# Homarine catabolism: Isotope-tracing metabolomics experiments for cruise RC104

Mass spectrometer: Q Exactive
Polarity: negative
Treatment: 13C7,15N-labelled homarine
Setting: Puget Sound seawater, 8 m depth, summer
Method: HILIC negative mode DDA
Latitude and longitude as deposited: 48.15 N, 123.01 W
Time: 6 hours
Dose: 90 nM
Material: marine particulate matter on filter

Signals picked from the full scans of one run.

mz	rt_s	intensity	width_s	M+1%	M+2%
113.034	338	1.5e4	112	-	-
240.902	338	1.3e4	10	-	-
188.903	338	1.3e4	20	-	-
245.895	339	7.8e4	26	-	-
250.892	339	4.3e4	18	-	-
273.076	339	2.7e4	51	-	-
93.008	339	2.5e4	12	-	-
215.099	339	1.8e4	38	-	-
332.895	339	1.6e4	10	-	-
61.115	341	8.8e4	21	-	-
61.026	341	2.2e4	37	-	-
239.903	341	1.4e4	19	-	-
248.893	342	7.4e4	23	-	-
231.943	342	6.4e4	23	-	-
225.926	342	3.3e4	19	-	-
401.899	342	2.5e4	16	-	-
61.036	342	2.4e4	13	-	-
73.028	343	7.1e4	21	-	-
186.905	343	3.9e4	15	-	-
251.890	343	1.5e4	18	-	-
217.835	344	1.5e4	14	-	-
61.115	346	9.4e4	7	-	-
61.003	346	1.4e4	46	-	-
297.153	346	1.3e4	25	-	-
212.055	348	9.7e4	23	-	-
215.082	348	2.1e4	124	-	-
214.879	348	1.8e4	21	-	-
294.179	348	1.3e4	30	-	-
61.017	349	7.0e4	11	-	-
212.237	349	2.2e4	23	-	-
74.023	349	1.3e4	9	-	-
211.062	352	1.9e4	22	-	-
188.092	352	1.3e4	12	-	-
101.034	352	1.3e4	15	-	-
212.094	353	9.3e4	11	-	-
281.248	353	1.7e4	9	-	-
152.038	355	1.9e4	31	-	-
211.281	357	4.5e4	12	-	-
186.958	357	2.4e4	43	-	-
206.046	357	1.5e4	16	-	-
